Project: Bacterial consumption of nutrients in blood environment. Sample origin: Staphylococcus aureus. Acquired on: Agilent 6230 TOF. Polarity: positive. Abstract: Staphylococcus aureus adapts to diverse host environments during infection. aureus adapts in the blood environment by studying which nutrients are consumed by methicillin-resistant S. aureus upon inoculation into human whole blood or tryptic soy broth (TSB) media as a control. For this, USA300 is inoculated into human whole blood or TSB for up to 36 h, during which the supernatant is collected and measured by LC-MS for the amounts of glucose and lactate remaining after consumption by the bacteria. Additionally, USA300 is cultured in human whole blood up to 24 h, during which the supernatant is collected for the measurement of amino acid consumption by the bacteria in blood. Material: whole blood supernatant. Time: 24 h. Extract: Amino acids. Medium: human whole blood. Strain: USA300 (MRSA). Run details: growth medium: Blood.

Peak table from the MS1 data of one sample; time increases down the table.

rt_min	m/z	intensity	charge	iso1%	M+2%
20.08	281.135	1.0e4	-	-	-
20.09	159.008	1.5e4	-	-	-
20.09	232.102	1.4e4	-	-	-
20.09	327.141	9.9e3	-	-	-
20.09	98.095	6.8e3	-	-	-
20.11	179.541	9.0e3	-	-	-
20.11	273.085	8.9e3	-	-	-
20.11	490.225	6.4e3	-	-	-
20.13	254.117	8.6e3	-	-	-
20.13	224.110	6.9e3	-	-	-
20.13	316.976	6.5e3	-	-	-
20.14	266.109	7.9e3	-	-	-
20.14	212.105	7.9e3	-	-	-
20.18	337.052	9.9e3	-	-	-
20.18	399.246	7.4e3	-	-	-
20.18	104.059	7.2e3	-	-	-
20.19	188.126	9.8e3	-	-	-
20.19	280.157	9.6e3	-	-	-
20.21	205.059	1.5e4	-	-	-
20.23	127.069	2.9e4	-	-	-
20.23	232.104	1.4e4	-	-	-
20.23	192.085	8.8e3	-	-	-
20.24	233.077	1.3e4	-	-	-
20.24	236.117	9.1e3	-	-	-
20.24	276.215	6.5e3	-	-	-
20.26	213.109	1.7e4	-	-	-
20.26	254.113	8.8e3	-	-	-
20.28	115.080	1.3e4	-	-	-
20.28	115.552	6.3e3	-	-	-
20.29	199.086	9.3e3	-	-	-
20.29	256.118	6.6e3	-	-	-
20.31	278.143	9.2e3	-	-	-
20.31	189.062	6.5e3	-	-	-
20.33	236.112	9.0e3	-	-	-
20.34	224.109	6.8e3	-	-	-
20.36	203.062	1.7e4	-	-	-
20.36	252.127	1.4e4	-	-	-
20.36	273.086	9.1e3	-	-	-
20.36	254.119	7.4e3	-	-	-
20.36	158.009	7.2e3	-	-	-
20.36	321.031	6.9e3	-	-	-
20.38	149.580	1.2e4	-	-	-
20.39	234.113	1.2e4	-	-	-
20.39	200.049	1.2e4	-	-	-
20.39	315.026	8.8e3	-	-	-
20.39	276.096	7.8e3	-	-	-
20.39	268.127	7.6e3	-	-	-
20.39	329.158	7.0e3	-	-	-
20.41	228.098	2.4e4	-	-	-
20.41	277.109	1.1e4	-	-	-
20.41	281.135	1.0e4	-	-	-
20.41	315.030	8.4e3	-	-	-
20.41	264.108	6.6e3	-	-	-
20.43	337.057	1.0e4	-	-	-
20.43	276.087	8.8e3	-	-	-
20.44	104.100	1.2e4	-	-	-
20.46	127.048	3.2e4	-	-	-
20.46	199.127	9.5e3	-	-	-
20.46	189.062	7.6e3	-	-	-
20.46	294.012	6.8e3	-	-	-
20.48	233.074	1.5e4	-	-	-
20.48	262.098	1.2e4	-	-	-
20.48	272.101	9.4e3	-	-	-
20.49	248.089	1.2e4	-	-	-
20.49	236.121	1.0e4	-	-	-
20.49	154.074	6.7e3	-	-	-
20.51	313.160	1.0e4	-	-	-
20.51	313.998	9.7e3	-	-	-
20.51	277.114	9.3e3	-	-	-
20.51	199.086	9.1e3	-	-	-
20.53	192.082	9.8e3	-	-	-
20.53	104.060	7.6e3	-	-	-
20.53	325.160	7.4e3	-	-	-
20.54	325.156	6.8e3	-	-	-
20.56	127.032	2.8e4	-	-	-
20.56	279.119	1.3e4	-	-	-
20.58	170.078	1.4e4	-	-	-
20.59	200.053	1.1e4	-	-	-
20.61	199.085	8.8e3	-	-	-
20.61	212.104	7.8e3	-	-	-
20.61	154.072	6.8e3	-	-	-
20.63	262.096	1.2e4	-	-	-
20.63	142.070	1.1e4	-	-	-
20.63	209.184	7.5e3	-	-	-
20.63	189.062	6.4e3	-	-	-
20.64	278.214	1.7e4	-	-	-
20.66	215.118	2.4e4	-	-	-
20.66	76.036	1.6e4	-	-	-
20.66	345.016	6.7e3	-	-	-
20.68	229.118	2.0e4	-	-	-
20.68	291.102	1.2e4	-	-	-
20.68	281.132	1.0e4	-	-	-
20.69	154.074	7.3e3	-	-	-
20.71	235.107	1.2e4	-	-	-
20.71	236.111	9.5e3	-	-	-
20.74	305.117	1.2e4	-	-	-
20.74	307.129	1.2e4	-	-	-
20.74	192.078	1.0e4	-	-	-
20.76	295.205	2.0e4	-	-	-
20.76	233.079	1.4e4	-	-	-
20.76	108.106	8.5e3	-	-	-
20.76	323.161	8.1e3	-	-	-
20.76	276.089	7.3e3	-	-	-
20.78	248.085	1.3e4	-	-	-
20.78	337.052	9.5e3	-	-	-
20.78	179.540	9.1e3	-	-	-
20.79	240.124	8.6e3	-	-	-
20.79	175.030	6.6e3	-	-	-
20.83	132.082	2.9e4	-	-	-
20.83	213.108	1.6e4	-	-	-
20.83	297.152	1.1e4	-	-	-
20.83	327.076	1.0e4	-	-	-
20.83	232.151	8.2e3	-	-	-
20.86	279.124	1.3e4	-	-	-
20.86	219.057	8.6e3	-	-	-
20.88	248.092	1.2e4	-	-	-
20.88	337.056	1.0e4	-	-	-
20.88	172.091	9.9e3	-	-	-
20.89	293.132	2.3e4	-	-	-
20.89	246.065	2.0e4	-	-	-
20.89	280.157	9.1e3	-	-	-
20.89	216.086	7.2e3	-	-	-
20.89	62.490	6.4e3	-	-	-
20.91	520.342	7.1e3	-	-	-
20.93	127.047	3.0e4	-	-	-
20.93	229.054	1.7e4	-	-	-
20.93	213.109	1.6e4	-	-	-
20.93	362.978	6.6e3	-	-	-
20.94	142.072	9.2e3	-	-	-
20.94	277.173	6.8e3	-	-	-
20.96	150.574	6.7e3	-	-	-
20.98	232.103	1.4e4	-	-	-
20.98	325.159	8.2e3	-	-	-
20.98	272.966	7.4e3	-	-	-
20.98	302.974	7.1e3	-	-	-
20.99	235.104	1.4e4	-	-	-
20.99	280.161	9.9e3	-	-	-
20.99	315.029	8.6e3	-	-	-
20.99	294.013	7.4e3	-	-	-
20.99	280.264	6.4e3	-	-	-
21.01	287.092	1.3e4	-	-	-
21.01	235.110	1.2e4	-	-	-
21.01	290.122	6.3e3	-	-	-
21.03	171.090	1.7e4	-	-	-
21.03	192.084	9.5e3	-	-	-
21.03	254.117	8.6e3	-	-	-
21.03	362.983	6.6e3	-	-	-
21.04	84.995	1.0e4	-	-	-
21.04	199.086	9.4e3	-	-	-
21.04	266.110	8.0e3	-	-	-
21.06	322.185	1.7e4	-	-	-
21.06	281.134	1.2e4	-	-	-
21.06	200.050	1.1e4	-	-	-
21.06	321.026	7.1e3	-	-	-
21.08	297.157	1.1e4	-	-	-
21.08	394.993	1.0e4	-	-	-
21.08	323.163	8.2e3	-	-	-
21.09	276.094	7.4e3	-	-	-
21.09	212.108	7.1e3	-	-	-
21.11	279.120	1.3e4	-	-	-
21.11	246.124	1.3e4	-	-	-
21.13	229.055	1.6e4	-	-	-
21.13	115.079	1.3e4	-	-	-
21.13	113.050	7.7e3	-	-	-
21.14	210.105	2.3e4	-	-	-
21.14	209.184	7.6e3	-	-	-
21.18	377.174	6.4e3	-	-	-
21.19	223.101	1.8e4	-	-	-
21.19	232.108	1.4e4	-	-	-
21.19	273.088	9.1e3	-	-	-
21.19	236.109	9.0e3	-	-	-
21.19	266.113	6.9e3	-	-	-
21.23	215.117	2.2e4	-	-	-
21.23	172.087	9.9e3	-	-	-
21.23	273.166	7.0e3	-	-	-
21.24	159.010	1.4e4	-	-	-
21.24	281.136	1.2e4	-	-	-
21.24	313.161	1.0e4	-	-	-
21.24	268.127	9.1e3	-	-	-
21.24	142.070	8.9e3	-	-	-
21.24	369.067	7.0e3	-	-	-
21.24	189.067	6.4e3	-	-	-
21.26	327.075	1.1e4	-	-	-
21.26	199.127	9.3e3	-	-	-
21.26	280.166	9.2e3	-	-	-
21.26	520.343	7.4e3	-	-	-
21.28	62.026	7.1e3	-	-	-
21.28	321.026	6.5e3	-	-	-
21.29	278.143	9.0e3	-	-	-
21.29	212.105	7.9e3	-	-	-
21.31	149.581	1.1e4	-	-	-
21.31	292.137	6.8e3	-	-	-
21.31	276.215	6.4e3	-	-	-
21.33	270.115	1.3e4	-	-	-
21.33	142.073	8.1e3	-	-	-
21.33	252.990	6.7e3	-	-	-
21.34	172.030	1.2e4	-	-	-
21.34	236.116	9.0e3	-	-	-
21.36	171.088	1.5e4	-	-	-
21.36	279.127	1.4e4	-	-	-
